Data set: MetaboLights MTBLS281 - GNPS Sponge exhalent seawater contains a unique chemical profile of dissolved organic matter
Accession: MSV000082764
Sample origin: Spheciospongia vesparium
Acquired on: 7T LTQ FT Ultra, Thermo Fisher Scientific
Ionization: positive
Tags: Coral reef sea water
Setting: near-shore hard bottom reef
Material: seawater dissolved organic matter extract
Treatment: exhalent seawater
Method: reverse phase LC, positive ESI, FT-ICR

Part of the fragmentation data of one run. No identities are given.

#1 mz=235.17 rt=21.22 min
96.949 : 3.4, 106.921 : 3.7, 107.979 : 5.6, 122.003 : 5.5, 124.035 : 3.9, 136.039 : 4.1, 163.098 : 4.5, 164.028 : 100.0, 179.064 : 9.0, 182.062 : 64.3, 193.013 : 3.7, 199.137 : 87.8, 207.252 : 3.3, 217.126 : 14.5

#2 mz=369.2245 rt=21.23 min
223.170 : 5.5, 227.062 : 6.2, 242.297 : 7.3, 295.302 : 7.0, 309.262 : 7.8, 323.162 : 25.5, 324.036 : 8.9, 326.030 : 5.2, 330.999 : 6.7, 333.072 : 16.8, 341.167 : 6.0, 350.224 : 12.5, 351.082 : 100.0, 352.039 : 14.7

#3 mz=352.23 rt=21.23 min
215.175 : 9.9, 216.181 : 14.6, 233.150 : 18.4, 234.127 : 23.2, 251.132 : 9.0, 252.095 : 16.1, 279.196 : 14.6, 280.194 : 25.9, 288.123 : 11.1, 296.253 : 23.5, 297.141 : 61.5, 298.157 : 99.5, 333.042 : 60.5, 334.059 : 100.0

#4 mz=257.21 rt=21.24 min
143.035 : 3.6, 151.038 : 5.7, 155.027 : 3.8, 169.061 : 3.9, 182.994 : 4.3, 187.043 : 3.2, 203.195 : 18.7, 205.242 : 5.4, 221.063 : 100.0, 229.069 : 7.4, 239.033 : 81.2, 241.986 : 7.1

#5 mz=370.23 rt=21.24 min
187.145 : 12.3, 215.201 : 11.5, 229.105 : 12.9, 243.095 : 35.2, 244.128 : 40.4, 307.268 : 14.6, 324.130 : 19.3, 325.168 : 43.1, 326.196 : 16.6, 333.335 : 11.2, 334.105 : 10.8, 351.033 : 22.1, 352.135 : 100.0, 353.101 : 34.2

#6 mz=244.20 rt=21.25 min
198.134 : 4.8, 200.083 : 4.6, 201.883 : 5.1, 208.125 : 7.2, 216.177 : 8.8, 226.074 : 100.0, 227.163 : 7.2

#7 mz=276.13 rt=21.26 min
163.096 : 6.2, 203.090 : 10.6, 215.216 : 5.1, 218.117 : 4.8, 220.026 : 9.7, 230.141 : 9.6, 232.278 : 7.2, 233.216 : 10.7, 234.087 : 41.3, 240.178 : 16.1, 248.182 : 14.4, 257.234 : 8.7, 258.159 : 100.0, 259.208 : 16.1

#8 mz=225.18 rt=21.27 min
128.044 : 5.4, 139.091 : 3.3, 165.016 : 6.0, 166.102 : 3.2, 169.074 : 6.2, 179.145 : 20.9, 180.063 : 3.6, 181.088 : 4.6, 183.055 : 7.3, 183.928 : 4.0, 189.130 : 10.2, 197.201 : 10.4, 207.074 : 100.0, 207.933 : 7.0

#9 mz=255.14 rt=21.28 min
94.989 : 8.0, 104.943 : 20.7, 108.990 : 8.7, 135.036 : 10.6, 147.018 : 8.1, 149.078 : 17.6, 151.097 : 48.8, 185.015 : 7.7, 199.060 : 18.0, 203.102 : 9.8, 205.093 : 82.2, 209.100 : 10.7, 227.088 : 100.0, 237.120 : 59.7

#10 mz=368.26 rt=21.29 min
217.224 : 13.0, 242.189 : 13.4, 251.138 : 16.8, 305.260 : 16.7, 322.164 : 13.6, 323.084 : 66.4, 324.082 : 15.9, 325.111 : 10.1, 332.205 : 11.9, 336.012 : 13.6, 349.254 : 57.1, 350.145 : 100.0, 351.097 : 65.2, 352.246 : 9.1

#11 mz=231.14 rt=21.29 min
132.986 : 43.3, 147.068 : 7.2, 149.052 : 8.7, 171.023 : 45.9, 175.030 : 88.9, 185.009 : 17.9, 187.031 : 4.9, 188.076 : 3.7, 189.017 : 7.6, 189.984 : 3.7, 199.112 : 6.1, 203.018 : 10.2, 213.075 : 100.0, 214.134 : 6.8

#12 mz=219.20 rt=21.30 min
88.942 : 29.6, 107.027 : 10.9, 109.074 : 7.7, 135.153 : 8.1, 144.992 : 80.3, 161.049 : 27.8, 163.067 : 41.3, 173.135 : 8.3, 175.128 : 12.9, 177.024 : 22.5, 191.077 : 20.1, 201.030 : 100.0, 202.030 : 10.2, 203.060 : 32.6

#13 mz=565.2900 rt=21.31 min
215.002 : 36.5, 223.101 : 12.8, 232.997 : 25.6, 251.211 : 55.1, 261.166 : 16.8, 269.131 : 54.4, 279.079 : 16.9, 502.147 : 13.3, 511.092 : 16.1, 519.085 : 16.9, 528.753 : 20.6, 529.265 : 51.6, 547.195 : 100.0, 548.085 : 16.2

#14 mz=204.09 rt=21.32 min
125.933 : 46.5, 137.903 : 7.8, 144.030 : 6.0, 147.959 : 5.0, 161.075 : 4.9, 162.127 : 9.4, 167.967 : 38.5, 174.145 : 4.1, 175.165 : 6.8, 176.181 : 6.3, 186.008 : 100.0, 187.008 : 4.2, 189.144 : 8.4, 204.089 : 21.4

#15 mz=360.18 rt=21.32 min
105.934 : 14.0, 173.119 : 11.1, 209.085 : 26.6, 226.986 : 42.3, 255.077 : 26.3, 294.209 : 13.8, 312.140 : 69.1, 314.270 : 8.6, 315.261 : 7.7, 323.319 : 5.2, 324.165 : 9.3, 341.262 : 20.7, 342.072 : 100.0, 343.035 : 6.8

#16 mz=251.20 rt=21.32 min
134.975 : 5.7, 163.098 : 15.2, 173.089 : 5.3, 177.038 : 8.2, 179.048 : 7.4, 191.080 : 48.7, 195.095 : 13.2, 200.227 : 12.5, 205.057 : 52.1, 207.130 : 4.9, 209.027 : 11.5, 215.126 : 18.1, 223.006 : 8.4, 233.082 : 100.0

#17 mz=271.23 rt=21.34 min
149.084 : 3.4, 201.228 : 5.3, 211.169 : 4.6, 211.894 : 3.7, 215.059 : 11.0, 225.088 : 15.3, 227.167 : 4.5, 229.169 : 13.0, 235.179 : 26.8, 239.139 : 6.6, 243.083 : 17.5, 253.105 : 100.0, 254.181 : 19.1, 256.141 : 5.8

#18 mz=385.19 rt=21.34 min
249.187 : 5.0, 257.112 : 5.3, 277.145 : 20.1, 303.254 : 3.7, 313.042 : 5.8, 321.195 : 4.7, 325.232 : 3.5, 328.994 : 3.7, 331.089 : 19.0, 339.395 : 4.4, 341.176 : 4.6, 348.410 : 3.2, 349.126 : 51.9, 366.954 : 100.0

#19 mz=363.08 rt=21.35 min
217.130 : 31.6, 218.078 : 20.2, 229.101 : 13.5, 230.183 : 62.3, 235.165 : 46.5, 236.128 : 29.6, 252.962 : 29.4, 288.153 : 9.1, 303.201 : 11.5, 314.212 : 18.7, 317.137 : 22.9, 327.079 : 25.7, 344.185 : 71.3, 345.017 : 100.0

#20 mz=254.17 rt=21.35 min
87.865 : 24.7, 100.926 : 31.1, 101.874 : 32.4, 148.045 : 47.9, 148.940 : 16.4, 150.037 : 19.7, 161.981 : 35.2, 180.056 : 28.4, 203.175 : 22.9, 204.158 : 57.4, 218.102 : 19.9, 235.146 : 24.5, 236.049 : 100.0, 236.986 : 13.1

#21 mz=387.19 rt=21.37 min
259.128 : 5.6, 277.139 : 17.0, 313.135 : 6.7, 323.040 : 4.5, 327.036 : 4.4, 329.203 : 4.1, 331.011 : 8.0, 333.152 : 4.2, 341.161 : 8.0, 351.058 : 46.1, 355.160 : 5.5, 368.229 : 5.8, 369.028 : 100.0, 369.827 : 4.5

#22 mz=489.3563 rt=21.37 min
361.142 : 29.8, 427.278 : 7.6, 429.342 : 7.0, 431.092 : 9.8, 435.173 : 6.3, 441.181 : 7.8, 442.964 : 7.2, 445.214 : 13.8, 447.204 : 5.5, 453.221 : 17.7, 454.240 : 9.7, 459.349 : 8.2, 471.077 : 100.0, 472.081 : 8.8

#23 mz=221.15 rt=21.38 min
107.080 : 8.9, 135.029 : 9.1, 137.048 : 8.9, 153.045 : 32.2, 161.208 : 13.0, 163.141 : 18.3, 165.043 : 34.0, 175.143 : 14.3, 177.126 : 10.1, 179.094 : 23.9, 185.069 : 13.3, 193.105 : 67.1, 203.116 : 100.0, 203.973 : 11.1

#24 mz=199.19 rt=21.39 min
82.969 : 15.8, 96.070 : 9.8, 97.057 : 18.0, 98.076 : 15.5, 106.996 : 12.1, 122.038 : 18.5, 143.007 : 17.4, 153.055 : 19.3, 157.126 : 47.3, 163.145 : 13.5, 170.979 : 31.1, 181.046 : 100.0, 182.090 : 17.1, 184.170 : 9.3

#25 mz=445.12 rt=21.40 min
138.095 : 3.5, 217.011 : 3.7, 300.239 : 13.6, 317.139 : 8.4, 318.098 : 100.0, 381.102 : 4.8, 399.063 : 7.3, 399.984 : 4.0, 401.235 : 4.8, 409.073 : 15.5, 426.276 : 13.4, 427.190 : 40.3

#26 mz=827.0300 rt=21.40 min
553.641 : 28.4, 623.295 : 66.2, 681.319 : 32.2, 690.730 : 55.6, 709.142 : 44.8, 720.063 : 30.5, 724.473 : 28.2, 764.237 : 35.8, 768.703 : 45.6, 783.212 : 46.0, 789.327 : 46.7, 791.346 : 48.6, 808.466 : 93.4, 809.367 : 100.0

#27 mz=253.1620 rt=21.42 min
100.981 : 19.7, 106.991 : 15.1, 120.986 : 15.8, 125.078 : 17.8, 135.024 : 18.5, 147.037 : 31.1, 148.980 : 18.1, 161.060 : 15.8, 163.091 : 28.8, 197.065 : 40.6, 203.056 : 100.0, 204.182 : 32.6, 217.158 : 19.1, 235.130 : 94.0

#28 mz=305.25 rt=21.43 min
227.001 : 5.4, 230.284 : 3.9, 233.176 : 5.4, 241.193 : 4.9, 244.942 : 3.8, 247.178 : 7.8, 251.205 : 4.5, 259.153 : 12.9, 261.064 : 5.2, 263.210 : 6.0, 269.291 : 19.1, 277.206 : 5.8, 287.032 : 100.0, 288.064 : 10.9

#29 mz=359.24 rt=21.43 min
174.185 : 5.7, 190.155 : 6.0, 201.222 : 5.7, 231.018 : 5.8, 281.204 : 5.7, 295.195 : 7.4, 299.159 : 13.2, 301.125 : 9.4, 313.126 : 10.4, 314.230 : 10.9, 315.187 : 9.5, 323.119 : 21.6, 341.083 : 100.0, 342.166 : 17.5

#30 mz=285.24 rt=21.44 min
165.155 : 6.1, 213.066 : 4.8, 217.056 : 3.8, 225.119 : 6.5, 231.059 : 3.9, 235.186 : 12.4, 239.119 : 9.9, 240.282 : 4.0, 243.223 : 6.5, 249.054 : 15.7, 253.134 : 9.6, 257.117 : 4.8, 267.097 : 100.0, 267.992 : 6.2

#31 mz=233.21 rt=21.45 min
88.963 : 24.2, 106.969 : 100.0, 145.070 : 4.0, 171.032 : 10.6, 173.131 : 4.8, 175.143 : 5.9, 187.086 : 16.5, 189.158 : 10.1, 190.952 : 12.1, 201.143 : 4.0, 205.063 : 13.6, 214.995 : 57.1, 216.018 : 9.5, 216.979 : 4.7

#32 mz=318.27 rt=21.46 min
200.116 : 5.3, 202.775 : 5.2, 215.871 : 6.7, 218.224 : 8.9, 256.193 : 7.3, 258.208 : 7.6, 260.231 : 7.9, 272.082 : 20.6, 273.040 : 6.2, 282.194 : 15.5, 286.194 : 5.9, 289.969 : 6.3, 300.263 : 100.0, 301.164 : 10.6

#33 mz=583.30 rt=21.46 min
271.123 : 8.2, 330.863 : 9.6, 416.350 : 10.8, 437.535 : 9.2, 501.461 : 13.1, 519.999 : 8.2, 538.437 : 11.3, 539.297 : 15.5, 547.169 : 29.5, 551.235 : 8.9, 552.722 : 8.3, 564.286 : 12.0, 565.124 : 100.0, 566.409 : 15.3

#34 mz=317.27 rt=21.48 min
189.139 : 3.8, 191.212 : 4.2, 243.049 : 3.4, 253.271 : 5.9, 257.093 : 5.2, 261.148 : 6.5, 271.156 : 30.6, 271.943 : 3.3, 275.090 : 5.2, 281.229 : 29.8, 284.830 : 4.1, 289.295 : 5.4, 299.096 : 100.0, 300.284 : 4.8

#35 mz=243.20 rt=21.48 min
172.983 : 3.4, 189.034 : 14.7, 197.059 : 4.6, 207.126 : 84.3, 225.079 : 100.0, 226.099 : 3.0

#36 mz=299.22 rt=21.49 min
211.064 : 4.0, 216.994 : 4.5, 221.032 : 3.4, 235.174 : 5.4, 239.242 : 5.5, 252.184 : 4.1, 253.133 : 17.3, 255.174 : 4.1, 257.154 : 4.5, 263.091 : 14.4, 267.186 : 5.1, 271.189 : 4.1, 280.232 : 4.7, 281.056 : 100.0

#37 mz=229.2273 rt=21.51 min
130.059 : 100.0, 156.027 : 13.3, 193.104 : 5.2, 211.093 : 30.3

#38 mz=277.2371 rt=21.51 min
88.863 : 15.3, 132.972 : 25.4, 150.951 : 100.0, 171.086 : 3.1, 215.097 : 8.1, 231.124 : 4.3, 232.931 : 4.0, 235.046 : 5.6, 241.216 : 5.1, 249.144 : 3.6, 259.130 : 49.2

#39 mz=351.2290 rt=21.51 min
215.228 : 11.4, 233.078 : 18.0, 251.051 : 9.2, 277.086 : 4.0, 279.197 : 12.2, 287.093 : 9.5, 292.910 : 4.4, 297.009 : 61.1, 305.082 : 6.0, 307.100 : 4.7, 315.104 : 11.1, 319.152 : 4.0, 332.305 : 4.3, 333.097 : 100.0

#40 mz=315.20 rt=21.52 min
173.127 : 6.9, 213.097 : 4.1, 217.167 : 5.6, 241.101 : 10.5, 251.148 : 5.8, 253.047 : 3.9, 255.090 : 11.5, 257.043 : 3.8, 259.171 : 4.6, 269.192 : 30.5, 279.053 : 10.3, 283.036 : 3.7, 287.043 : 10.4, 297.135 : 100.0

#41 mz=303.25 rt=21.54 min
159.164 : 3.0, 191.143 : 3.7, 241.008 : 3.2, 243.203 : 3.2, 253.098 : 12.0, 257.159 : 11.4, 261.181 : 3.2, 267.096 : 8.8, 271.038 : 19.4, 275.230 : 3.0, 285.104 : 100.0, 286.228 : 3.8

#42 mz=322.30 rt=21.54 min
180.066 : 6.9, 193.208 : 6.2, 195.091 : 9.9, 196.080 : 10.6, 244.010 : 6.0, 259.882 : 5.6, 262.105 : 14.9, 276.123 : 20.2, 277.048 : 81.5, 278.164 : 9.2, 285.980 : 16.5, 294.141 : 17.8, 304.094 : 100.0, 305.103 : 19.9

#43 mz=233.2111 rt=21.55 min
107.014 : 50.7, 108.037 : 27.7, 135.124 : 10.4, 163.105 : 73.9, 174.100 : 15.8, 181.009 : 55.7, 187.854 : 21.4, 190.128 : 20.5, 192.160 : 28.4, 198.223 : 69.6, 206.094 : 28.5, 216.066 : 100.0, 217.109 : 14.9, 218.911 : 12.1

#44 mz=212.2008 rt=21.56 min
82.868 : 11.3, 130.095 : 100.0, 155.958 : 9.6, 194.039 : 4.4

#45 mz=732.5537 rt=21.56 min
243.158 : 23.7, 377.198 : 25.4, 435.397 : 27.1, 478.470 : 91.4, 566.349 : 22.5, 604.530 : 39.3, 605.093 : 47.5, 651.911 : 31.3, 670.476 : 67.0, 687.253 : 34.7, 688.290 : 44.2, 698.983 : 28.2, 714.441 : 100.0, 715.249 : 47.7

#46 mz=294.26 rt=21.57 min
126.081 : 9.9, 220.051 : 5.4, 232.054 : 9.7, 234.058 : 12.5, 244.115 : 5.2, 248.107 : 14.7, 250.004 : 6.0, 252.140 : 11.3, 258.150 : 10.1, 259.157 : 6.1, 262.215 : 7.4, 266.170 : 8.6, 276.140 : 89.4, 277.130 : 100.0

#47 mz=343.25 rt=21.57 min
174.162 : 11.0, 225.049 : 6.3, 240.240 : 68.1, 268.973 : 4.9, 270.956 : 4.8, 283.231 : 11.4, 287.137 : 6.3, 292.880 : 8.9, 297.067 : 23.4, 301.251 : 8.2, 307.193 : 10.6, 311.160 : 13.2, 325.081 : 100.0, 326.106 : 8.6

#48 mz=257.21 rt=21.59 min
221.099 : 12.1, 229.204 : 3.7, 239.071 : 100.0, 240.123 : 3.7

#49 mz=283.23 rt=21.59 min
151.074 : 14.4, 169.134 : 7.4, 196.892 : 51.3, 212.967 : 6.4, 223.011 : 9.3, 225.135 : 7.0, 227.149 : 8.5, 237.185 : 9.4, 239.084 : 7.0, 241.065 : 8.7, 247.202 : 17.8, 251.188 : 8.3, 265.156 : 100.0, 266.135 : 7.2

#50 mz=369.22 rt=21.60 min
199.031 : 5.2, 227.024 : 5.8, 241.010 : 5.3, 242.115 : 11.4, 271.168 : 6.9, 309.064 : 12.3, 323.135 : 8.9, 327.167 : 5.1, 331.047 : 9.8, 332.977 : 22.8, 337.046 : 8.8, 350.363 : 11.1, 351.157 : 100.0, 352.281 : 10.8

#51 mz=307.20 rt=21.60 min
219.264 : 4.1, 233.221 : 4.9, 243.082 : 4.2, 247.054 : 8.0, 249.090 : 3.7, 251.115 : 4.2, 261.103 : 14.1, 264.992 : 6.2, 266.103 : 3.8, 271.176 : 15.2, 279.106 : 9.8, 288.181 : 4.1, 289.102 : 100.0, 290.002 : 9.3

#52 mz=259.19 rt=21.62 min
128.939 : 46.2, 146.887 : 100.0, 199.139 : 3.9, 201.123 : 4.5, 203.102 : 5.1, 213.037 : 6.3, 215.227 : 3.2, 216.054 : 3.2, 216.936 : 5.3, 231.054 : 14.1, 240.045 : 4.8, 240.981 : 91.5, 242.026 : 9.4

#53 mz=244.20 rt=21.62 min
198.046 : 3.6, 202.201 : 4.5, 208.073 : 15.9, 225.985 : 100.0, 227.026 : 5.7

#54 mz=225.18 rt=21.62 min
122.986 : 4.3, 151.014 : 3.1, 164.999 : 8.3, 166.125 : 5.6, 179.020 : 16.4, 183.112 : 10.8, 184.008 : 3.0, 189.169 : 10.3, 197.121 : 6.3, 207.056 : 100.0, 208.097 : 5.7

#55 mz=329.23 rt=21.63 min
129.062 : 16.9, 183.212 : 15.1, 201.214 : 11.3, 202.145 : 13.6, 251.103 : 5.4, 269.103 : 6.3, 272.902 : 16.7, 283.033 : 19.3, 284.086 : 14.3, 293.121 : 15.4, 300.254 : 6.4, 301.004 : 6.8, 311.114 : 100.0, 312.086 : 20.3

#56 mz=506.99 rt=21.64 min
269.067 : 17.5, 337.203 : 11.8, 379.089 : 16.8, 380.074 : 18.6, 433.316 : 10.5, 443.300 : 9.9, 447.294 : 10.2, 462.280 : 21.4, 463.283 : 17.4, 470.296 : 19.7, 471.053 : 27.4, 471.570 : 11.2, 488.365 : 43.2, 489.148 : 100.0

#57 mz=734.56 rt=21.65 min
261.091 : 23.5, 370.413 : 39.0, 416.839 : 28.3, 584.316 : 34.1, 606.451 : 52.7, 618.013 : 25.0, 621.366 : 23.2, 690.314 : 30.7, 698.120 : 100.0, 698.634 : 53.9, 699.225 : 24.9, 715.954 : 68.7, 716.939 : 65.5, 717.533 : 45.5

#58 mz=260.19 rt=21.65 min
128.932 : 36.2, 129.935 : 32.5, 146.906 : 100.0, 147.915 : 79.1, 155.978 : 18.1, 200.129 : 15.4, 214.090 : 10.6, 215.068 : 9.2, 217.086 : 11.7, 218.146 : 17.3, 232.010 : 8.8, 241.177 : 24.0, 241.936 : 77.1, 243.058 : 14.9

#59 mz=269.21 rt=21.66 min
147.009 : 4.9, 185.002 : 4.0, 196.978 : 4.1, 199.082 : 6.0, 209.179 : 4.8, 213.268 : 11.3, 223.004 : 12.5, 226.155 : 4.0, 227.117 : 13.9, 233.205 : 9.2, 237.053 : 6.5, 241.165 : 4.6, 251.107 : 100.0, 252.157 : 10.9

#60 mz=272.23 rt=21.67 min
161.996 : 5.5, 212.110 : 7.3, 213.092 : 12.4, 216.064 : 5.9, 226.032 : 8.9, 227.168 : 7.3, 228.074 : 11.7, 229.143 : 5.3, 230.039 : 8.2, 236.115 : 20.1, 240.073 : 18.3, 244.005 : 11.1, 254.084 : 100.0, 255.079 : 21.6
